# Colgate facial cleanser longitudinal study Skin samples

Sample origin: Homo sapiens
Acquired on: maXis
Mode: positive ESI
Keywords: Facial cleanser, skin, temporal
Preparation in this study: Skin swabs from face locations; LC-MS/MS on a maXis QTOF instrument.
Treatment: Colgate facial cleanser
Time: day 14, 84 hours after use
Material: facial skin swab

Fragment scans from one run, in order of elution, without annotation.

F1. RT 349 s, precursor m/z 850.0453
strong (>30%): 807.9947
medium (5-30%): 245.9393 248.9118 675.9790 767.5233 809.0010 850.0403
weak (<5%): 258.2715 297.9352 317.9379 319.9320 391.9239 455.1654 563.9558 676.9802 768.5203 769.5111 809.9956

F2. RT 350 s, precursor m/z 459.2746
strong (>30%): 319.2854 363.3106 380.3310
medium (5-30%): 86.0978 147.1206 157.0889 157.1070 175.1490 178.1187 195.1192 196.1302 269.1763 320.2865 364.3117 372.1523 377.3195 381.2097 386.2306

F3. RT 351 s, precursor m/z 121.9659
strong (>30%): 121.9656
medium (5-30%): 113.9622

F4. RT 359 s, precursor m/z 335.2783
strong (>30%): 195.1200 335.2740
medium (5-30%): 95.0851 103.0735 133.0895 149.0585 151.1147 173.0030 193.0826 203.1824 244.1540 251.1765 289.1810 333.1257 333.1984

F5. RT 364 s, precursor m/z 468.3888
strong (>30%): 451.3679 452.3666 468.3937
medium (5-30%): 89.0579 109.0653 109.1049 133.0912 271.2209 283.1674 284.1818 301.2679 307.2686 379.1850 380.1859 436.2743 449.2220 466.3233 466.3691

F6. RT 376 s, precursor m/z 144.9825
strong (>30%): 121.9662 144.9814
medium (5-30%): 103.9555 131.9611
weak (<5%): 105.9544 132.9631

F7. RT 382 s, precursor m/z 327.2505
strong (>30%): 161.0951 327.2477
medium (5-30%): 97.0656 121.0988 123.1188 135.1188 162.1003 183.1781 217.1993 235.2129 260.9338 269.2472 281.2121 307.2616 308.2305 311.2187 312.3215 325.2336

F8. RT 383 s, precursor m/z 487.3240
strong (>30%): 487.3235
weak (<5%): 89.0605 113.9685 147.1066 151.1122 161.1296 176.0647 179.0006 184.0749 187.0296 229.0773 252.9367 261.0897 261.1456 301.1820 417.1777 469.3357 485.3467

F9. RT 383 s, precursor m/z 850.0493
strong (>30%): 807.9986 850.0410
medium (5-30%): 245.9336 543.9573 675.9803 809.0019
weak (<5%): 175.0970 243.9544 248.9182 299.9288 359.9483 471.9652 523.9625 563.9623 564.9705 635.9630 655.9778 810.0192

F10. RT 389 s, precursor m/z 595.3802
strong (>30%): 595.3826
medium (5-30%): 86.0661 123.0829 127.1503 133.0844 259.2595 435.3279 509.2719 509.2964 562.3427
weak (<5%): 125.1270 257.1491 268.0944 285.2438 342.3281 375.2003 442.3307 443.2975

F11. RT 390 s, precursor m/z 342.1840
strong (>30%): 342.1805
medium (5-30%): 106.0481 240.2394
weak (<5%): 95.0863 104.0279 105.0312 106.0297 117.0522 158.1235 207.1678 215.0030 265.1852 274.1782 297.2982 310.1517 324.3275 325.3258 340.0571

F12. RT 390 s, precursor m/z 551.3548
strong (>30%): 551.3524
medium (5-30%): 169.1968 262.1890
weak (<5%): 101.0640 179.1834 235.1362 244.0429 247.1944 252.1303 252.1685 287.1559 295.1544 346.2548 377.2092 465.2542 475.2723 531.4537 549.3341

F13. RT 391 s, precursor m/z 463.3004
strong (>30%): 463.3028
medium (5-30%): 95.0821 133.0875 177.1120 289.1655
weak (<5%): 121.0721 127.1496 161.1297 189.1256 203.1761 299.1219 359.2647 360.7482 363.1137 373.2015 412.2804 457.3039 460.3324

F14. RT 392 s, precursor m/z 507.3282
strong (>30%): 507.3236
medium (5-30%): 93.0673 109.1019 133.0849 165.0562 177.1303 178.1238 179.1093 221.1376 227.1340 271.2688 297.1337 299.1371 309.2814 421.2206 444.1568 475.3271 505.2990

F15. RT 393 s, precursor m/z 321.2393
strong (>30%): 319.2217 321.2389
medium (5-30%): 119.0867 165.1267 211.2014 277.2156 285.2454 299.1286 303.2444 305.2470
weak (<5%): 147.0748 161.1354 203.0347 205.1593 211.1273 212.2077 252.2088 304.2559

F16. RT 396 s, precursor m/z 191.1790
strong (>30%): 167.9664 169.9635 191.1822
medium (5-30%): 95.0859 107.0885 109.0996 121.1016

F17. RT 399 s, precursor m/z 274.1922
strong (>30%): 274.1936
medium (5-30%): 95.0824 109.0997 123.1144 129.0950 201.0146 209.1969 211.1948 213.2059 219.2111 245.1019 255.2303 265.0406 272.2407
weak (<5%): 162.1442

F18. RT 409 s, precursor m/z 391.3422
strong (>30%): 195.1204 391.3368
medium (5-30%): 85.1025 127.1454 133.0860 177.1111 181.1540 189.1096 203.0888 227.0361 237.2208 238.2184 255.2328 271.1537 285.2819 299.1400 318.1479 329.2547

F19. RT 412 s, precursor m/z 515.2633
strong (>30%): 435.3682 436.3724 515.2620
medium (5-30%): 133.0858 239.1497 437.3765 513.3551
weak (<5%): 89.0623 99.1188 111.0443 112.0880 119.0874 177.1137 178.1182 221.1182 329.3020 409.1927

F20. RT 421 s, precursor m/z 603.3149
strong (>30%): 523.4187 603.3130
medium (5-30%): 133.0862 327.2027 524.4225
weak (<5%): 89.0608 177.1111 221.1372 239.0845 283.1715 285.2775 309.1943 328.2083 329.3091 483.3610 484.3700 523.3560 525.4280

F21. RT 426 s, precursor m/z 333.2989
strong (>30%): 89.0613 123.1159 133.0880 151.0990 314.2887
medium (5-30%): 91.0562 97.1056 99.1070 110.1063 149.0595 152.1028 161.1340 165.1606 185.1548 240.2420 241.2549 257.2496 313.2694

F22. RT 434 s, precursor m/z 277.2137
strong (>30%): 277.2132
medium (5-30%): 109.0972 123.1185 138.0545 149.0225 157.0440 166.0861 179.1434 195.1184 196.1288 205.0765 215.1285 216.1848 219.2120 275.1544

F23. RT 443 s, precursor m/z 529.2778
strong (>30%): 529.2780
medium (5-30%): 449.3811
weak (<5%): 133.0852 211.2506 221.1505 231.2164 239.1500 313.2143 409.3295 410.3351 413.2661 425.3317 449.3230 450.3882 451.3839 467.3546 527.3421 527.4092

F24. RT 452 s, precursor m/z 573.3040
strong (>30%): 493.4118 573.3062
medium (5-30%): 177.1131 283.1767 494.4143 495.4264
weak (<5%): 117.0875 133.0860 178.1151 195.1226 265.1567 299.2915 325.2051 343.3204 449.3928 453.3596 511.4142

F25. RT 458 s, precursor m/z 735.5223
strong (>30%): 735.5204
weak (<5%): 89.0596 184.0735 219.1287 222.1825 251.0957 268.2591 285.2722 311.2286 311.9356 351.2317 359.2755 367.3395 377.2827 601.3439 642.5067 733.4225 733.5004

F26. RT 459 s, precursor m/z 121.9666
strong (>30%): 121.9656
medium (5-30%): 103.9553
weak (<5%): 88.0213

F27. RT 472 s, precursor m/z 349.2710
strong (>30%): 349.2695
medium (5-30%): 123.1131 327.2251
weak (<5%): 265.1593 285.1993 294.2290 307.1897 317.2871 332.8973 341.2448 347.1891 347.2132 347.2528 347.2911

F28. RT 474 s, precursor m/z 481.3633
strong (>30%): 479.3431 481.3642
medium (5-30%): 85.0292 107.0885 135.1185 149.1357 161.1287 183.1040 223.1631 225.1169 227.1259 239.0910 265.1783 272.1738 303.3004 397.3361 398.3369 458.1846

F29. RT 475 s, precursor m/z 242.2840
strong (>30%): 242.2866
medium (5-30%): 127.0756 127.1472 143.0737 201.1866 215.1987 226.1748 233.2100
weak (<5%): 193.1170

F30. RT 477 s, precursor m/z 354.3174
strong (>30%): 230.1345 247.2396 265.2506 313.2933 331.3011 332.3074 346.2400 354.3212
medium (5-30%): 95.0131 137.1316 149.1303 195.1758 217.1985 266.2570 271.2433 273.2552 314.2928 337.2398

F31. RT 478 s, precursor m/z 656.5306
strong (>30%): 85.0974 112.1052 117.0900 133.0889 175.1277 185.0629 199.1523 291.2303 295.1850 347.2228 349.2737 361.2114 365.2363 371.2145 375.2028 572.4015 578.4830 595.4623

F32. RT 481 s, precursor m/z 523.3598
strong (>30%): 441.3525 507.4234 523.3620
medium (5-30%): 93.0728 117.0910 133.0840 221.1508 233.1672 267.1168 283.1790 293.1679 442.3527 443.3527 503.4064 507.3789 508.4246 521.3478 521.4023

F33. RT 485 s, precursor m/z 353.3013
strong (>30%): 353.3009
medium (5-30%): 307.2635 313.2869 331.3031
weak (<5%): 83.0845 95.0487 96.0763 135.1108 161.0980 189.1572 198.1554 209.1530 215.0510 289.2582 299.1925 305.2013 311.2672 335.3327

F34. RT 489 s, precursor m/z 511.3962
strong (>30%): 511.4012
medium (5-30%): 99.0809 133.1016 173.0746 196.1392 243.1554 256.2297 270.2486 309.1640 311.2338 389.2703 487.3229 494.4482 495.3589 496.4385 508.4609 509.2599 509.3690

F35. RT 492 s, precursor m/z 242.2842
strong (>30%): 242.2868
medium (5-30%): 165.0920 191.1743
weak (<5%): 237.2327

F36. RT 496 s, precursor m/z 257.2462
strong (>30%): 115.0749 125.1359 167.1053 229.2166 239.1355 247.2230

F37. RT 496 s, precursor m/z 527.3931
strong (>30%): 525.3784 527.3909
medium (5-30%): 101.0622 143.0764 159.1226 173.0940 179.1024 185.1250 218.1471 227.1409 255.2307 277.1789 285.2930 343.1427 354.2963 370.0066 370.1306 509.3974

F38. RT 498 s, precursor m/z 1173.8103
strong (>30%): 1173.7965
medium (5-30%): 175.0698 184.0690 228.1690 251.1330 286.1909 349.2361 363.2416 367.2747 401.2477 566.5001 599.4515 627.3320 740.4905 1169.8401
weak (<5%): 385.3583 695.4513 1127.6276

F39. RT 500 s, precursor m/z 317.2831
strong (>30%): 299.2708 317.2877
medium (5-30%): 149.1310 155.1471 159.1211 163.1449 175.1474 178.1250 189.1615 191.1741 209.0442 217.1910 223.0481 229.2047 233.1868 233.2312 243.2079 300.2769

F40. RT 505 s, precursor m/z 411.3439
strong (>30%): 411.3423
weak (<5%): 95.0612 109.1102 123.1155 137.1314 163.1154 189.0154 198.1796 203.1824 226.2202 227.1667 261.2245 265.0990 297.1752 301.1393 348.0843 351.1797 409.3730

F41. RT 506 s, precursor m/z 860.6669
strong (>30%): 469.2909 860.6649
medium (5-30%): 133.0853 470.2918
weak (<5%): 89.0587 117.0880 169.1951 177.1128 221.1366 471.2966 843.6397

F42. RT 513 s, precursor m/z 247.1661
strong (>30%): 124.0877 247.1694
medium (5-30%): 107.0597 125.0928 189.1133 206.1343 229.2281

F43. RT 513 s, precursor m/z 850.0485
strong (>30%): 808.0027 850.0549
medium (5-30%): 175.1328 256.9683 307.1559 381.1942 451.9648 675.9865 809.0054 810.0013 846.5988 847.6157 848.5321
weak (<5%): 181.0826 230.9294 326.2770 329.2277 581.1895

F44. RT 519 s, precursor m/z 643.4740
strong (>30%): 643.4769
medium (5-30%): 223.1654 312.2711 313.2778 347.2216 411.3576 640.4945 641.4605 641.5103
weak (<5%): 153.0023 163.1191 252.0997 267.1234 348.2227 353.9310 443.2935 627.4116 640.4531

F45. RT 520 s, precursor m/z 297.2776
strong (>30%): 97.1000 109.0990 153.1227 167.1388 195.1678 233.2301 247.2471 251.2326 265.2560 268.1314
medium (5-30%): 123.0503 135.1196 139.1108 169.0851 215.1465 238.1111 251.1203 295.1612

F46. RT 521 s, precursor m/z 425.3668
strong (>30%): 217.1935 226.2186 425.3618
medium (5-30%): 109.1014 123.1117 125.0209 133.0907 147.1153 161.1319 163.1476 200.1475 211.1555 227.2179 233.1090 245.2290 255.2080 271.0015 423.4109

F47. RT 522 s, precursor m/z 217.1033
strong (>30%): 217.1054
medium (5-30%): 201.0899
weak (<5%): 128.7788

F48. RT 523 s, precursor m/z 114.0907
strong (>30%): 114.0900
medium (5-30%): 113.0721

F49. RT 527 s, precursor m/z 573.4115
strong (>30%): 317.1702 571.4517 573.4180
medium (5-30%): 160.9466 167.1399 179.1088 185.9754 235.2012 244.2208 245.0586 265.1837 318.1748 319.1994 320.2354 334.2822 335.1439 556.4371 571.4001

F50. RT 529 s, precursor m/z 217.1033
strong (>30%): 217.1030
medium (5-30%): 113.0720 132.9633

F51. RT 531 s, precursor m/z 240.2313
strong (>30%): 240.2287
medium (5-30%): 239.0177 239.0825 239.2023

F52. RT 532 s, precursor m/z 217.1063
strong (>30%): 217.1040
medium (5-30%): 216.0950 216.1318

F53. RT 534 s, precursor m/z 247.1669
strong (>30%): 124.0870 206.1422
medium (5-30%): 125.0612 125.0864 165.1084 169.1640 180.1032 181.0561 215.0165 221.0331
weak (<5%): 124.0437

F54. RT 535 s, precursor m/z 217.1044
strong (>30%): 217.1028
medium (5-30%): 209.0783 212.9597

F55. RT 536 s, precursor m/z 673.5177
strong (>30%): 673.5146
medium (5-30%): 149.1345 177.0811 195.1028 233.1714 291.2142 293.1671 302.1374 416.2817 454.2528 634.4996 671.4993
weak (<5%): 93.0675 115.0759 307.2077 417.2827 586.3079 629.2026

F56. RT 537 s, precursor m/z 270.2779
strong (>30%): 270.2785
medium (5-30%): 176.1206

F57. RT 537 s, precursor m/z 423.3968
strong (>30%): 83.0974 161.1377 177.1582 217.1904 423.3948
medium (5-30%): 89.0581 110.1052 155.0027 163.1495 172.0714 181.1299 203.1417 205.1928 219.2113 231.2186 297.2559 362.0865 421.3635

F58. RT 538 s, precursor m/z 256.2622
strong (>30%): 256.2621
medium (5-30%): 211.1320

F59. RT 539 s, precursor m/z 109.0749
strong (>30%): 109.0757

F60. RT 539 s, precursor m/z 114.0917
strong (>30%): 114.0910
medium (5-30%): 114.0277
